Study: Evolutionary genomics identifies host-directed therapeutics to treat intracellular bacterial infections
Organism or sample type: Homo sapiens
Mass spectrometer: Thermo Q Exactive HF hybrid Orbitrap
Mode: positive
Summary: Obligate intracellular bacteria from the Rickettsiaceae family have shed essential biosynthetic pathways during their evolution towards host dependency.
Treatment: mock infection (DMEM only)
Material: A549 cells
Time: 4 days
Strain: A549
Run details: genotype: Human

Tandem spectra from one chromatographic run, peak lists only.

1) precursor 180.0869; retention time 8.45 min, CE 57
m/z: 58.995, 76.022, 85.029, 163.024, 165.951, 180.088
INTENSITY: 390, 564, 395, 249, 256, 999

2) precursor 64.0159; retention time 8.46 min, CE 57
m/z: 56.621
INTENSITY: 999

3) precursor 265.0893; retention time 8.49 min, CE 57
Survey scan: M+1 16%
m/z: 50.068, 166.069, 220.894, 265.089
INTENSITY: 41, 45, 49, 999

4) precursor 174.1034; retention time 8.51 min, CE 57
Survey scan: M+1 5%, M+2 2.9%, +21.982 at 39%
m/z: 59.069, 60.075, 61.081, 69.031, 75.030, 76.036, 77.043, 79.091, 80.058, 81.064, 106.080, 107.086, 156.070, 157.077, 174.103
INTENSITY: 126, 802, 448, 39, 999, 615, 45, 64, 39, 244, 136, 339, 94, 290, 469

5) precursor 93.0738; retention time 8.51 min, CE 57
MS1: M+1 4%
m/z: 56.503, 63.723, 65.413, 66.441, 93.074
INTENSITY: 504, 466, 517, 503, 999

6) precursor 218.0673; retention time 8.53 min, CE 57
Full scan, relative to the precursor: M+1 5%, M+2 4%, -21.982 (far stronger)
m/z: 77.969, 118.994, 150.044, 218.067
INTENSITY: 76, 415, 999, 993

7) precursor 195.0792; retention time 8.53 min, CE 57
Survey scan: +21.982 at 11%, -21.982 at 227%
m/z: 89.060, 98.021, 127.056, 195.079
INTENSITY: 60, 35, 197, 999

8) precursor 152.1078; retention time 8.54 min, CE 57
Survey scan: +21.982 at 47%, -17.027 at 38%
m/z: 59.068, 60.075, 61.081, 87.063, 88.070, 89.076, 90.060, 106.102, 107.086, 134.075, 135.081, 152.108
INTENSITY: 52, 132, 105, 314, 865, 859, 32, 75, 61, 140, 999, 115

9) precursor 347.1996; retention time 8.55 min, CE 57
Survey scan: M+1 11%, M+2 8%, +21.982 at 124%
m/z: 60.075, 61.081, 75.030, 76.036, 81.064, 107.086, 157.078, 160.889, 174.103, 220.241, 262.809
INTENSITY: 202, 131, 205, 193, 55, 70, 61, 57, 999, 56, 63

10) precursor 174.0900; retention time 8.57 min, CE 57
m/z: 59.069, 60.075, 61.081, 69.031, 75.030, 76.036, 77.042, 79.092, 80.058, 81.064, 106.080, 107.086, 156.068, 157.077
INTENSITY: 123, 733, 433, 35, 999, 678, 64, 69, 38, 235, 107, 327, 77, 310

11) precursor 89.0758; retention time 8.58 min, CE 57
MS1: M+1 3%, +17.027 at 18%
m/z: 61.081, 72.045, 89.076
INTENSITY: 511, 39, 999

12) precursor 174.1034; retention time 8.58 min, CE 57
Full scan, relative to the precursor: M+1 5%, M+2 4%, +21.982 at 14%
m/z: 59.069, 60.075, 61.081, 69.031, 75.030, 76.036, 77.043, 79.092, 81.064, 106.080, 107.086, 156.069, 156.080, 157.063, 157.077, 174.104
INTENSITY: 94, 709, 456, 32, 999, 696, 47, 68, 289, 102, 345, 53, 78, 63, 343, 514

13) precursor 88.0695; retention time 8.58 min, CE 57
m/z: 60.075, 70.065, 88.070
INTENSITY: 542, 72, 999

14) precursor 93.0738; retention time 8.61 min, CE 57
m/z: 61.170, 76.281, 93.074
INTENSITY: 488, 533, 999

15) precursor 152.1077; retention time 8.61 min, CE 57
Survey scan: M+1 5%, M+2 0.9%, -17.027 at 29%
m/z: 59.069, 60.075, 61.081, 87.063, 88.070, 89.076, 106.102, 107.086, 134.075, 135.081, 152.108
INTENSITY: 53, 139, 84, 281, 979, 902, 96, 49, 157, 999, 107

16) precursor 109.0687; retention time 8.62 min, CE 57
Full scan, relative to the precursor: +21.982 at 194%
m/z: 63.063, 91.058, 109.069
INTENSITY: 999, 102, 66

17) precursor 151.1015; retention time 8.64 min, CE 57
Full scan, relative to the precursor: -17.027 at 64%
m/z: 59.069, 60.075, 86.057, 87.063, 88.070, 105.096, 106.080, 133.069, 134.075, 151.101
INTENSITY: 94, 94, 133, 733, 999, 90, 61, 105, 998, 105

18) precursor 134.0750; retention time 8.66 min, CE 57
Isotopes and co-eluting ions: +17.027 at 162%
m/z: 60.075, 87.063, 88.070, 89.054, 134.075
INTENSITY: 99, 165, 999, 63, 267

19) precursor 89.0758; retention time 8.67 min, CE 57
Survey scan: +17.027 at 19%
m/z: 61.081, 68.930, 72.044, 73.039, 89.076
INTENSITY: 470, 27, 163, 29, 999

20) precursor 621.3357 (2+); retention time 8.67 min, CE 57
m/z: 88.087, 98.060, 104.053, 112.087, 116.070, 120.081, 126.055, 140.082, 140.119, 155.327, 167.118, 192.113, 195.113, 203.151, 209.142, 217.134, 245.126, 245.862, 302.150, 598.812, 621.336, 821.328
INTENSITY: 45, 98, 38, 36, 19, 65, 33, 15, 15, 14, 32, 39, 21, 25, 15, 33, 13, 13, 45, 27, 999, 13

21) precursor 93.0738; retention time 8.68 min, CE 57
m/z: 51.592, 80.616, 82.272, 86.981
INTENSITY: 921, 788, 820, 999

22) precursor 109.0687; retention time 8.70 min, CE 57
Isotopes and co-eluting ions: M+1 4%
m/z: 63.063, 91.058, 109.069
INTENSITY: 999, 122, 41

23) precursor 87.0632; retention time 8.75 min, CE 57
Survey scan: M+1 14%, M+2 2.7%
m/z: 59.069, 70.029, 87.063
INTENSITY: 542, 127, 999

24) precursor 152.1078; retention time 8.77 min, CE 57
m/z: 58.062, 59.066, 59.069, 60.072, 60.075, 61.081, 85.051, 86.058, 87.060, 88.067, 89.051, 89.076, 105.074, 106.077, 106.102, 107.087, 134.073, 135.081, 152.107
INTENSITY: 71, 72, 218, 231, 113, 67, 45, 283, 702, 999, 42, 666, 171, 661, 78, 41, 689, 879, 95

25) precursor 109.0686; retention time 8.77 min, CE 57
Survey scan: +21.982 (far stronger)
m/z: 63.063, 68.966, 83.977
INTENSITY: 999, 291, 203

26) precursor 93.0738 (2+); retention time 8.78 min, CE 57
m/z: 51.436, 51.932, 62.898, 79.791, 93.074, 104.897, 166.770, 176.567
INTENSITY: 409, 460, 508, 438, 999, 599, 485, 450

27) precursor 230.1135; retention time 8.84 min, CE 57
m/z: 70.065, 133.061, 213.087, 230.114
INTENSITY: 999, 41, 59, 253

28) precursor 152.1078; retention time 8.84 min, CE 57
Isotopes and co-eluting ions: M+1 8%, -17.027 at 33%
m/z: 59.069, 60.075, 61.081, 86.057, 87.064, 88.070, 89.076, 106.077, 106.102, 107.087, 134.075, 135.081, 152.108
INTENSITY: 58, 129, 73, 43, 305, 824, 800, 63, 83, 64, 216, 999, 104

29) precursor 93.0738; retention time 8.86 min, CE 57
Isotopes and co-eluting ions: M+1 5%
m/z: 60.189, 83.948, 93.074
INTENSITY: 299, 360, 999

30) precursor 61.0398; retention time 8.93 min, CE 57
m/z: 56.242, 61.040
INTENSITY: 22, 999
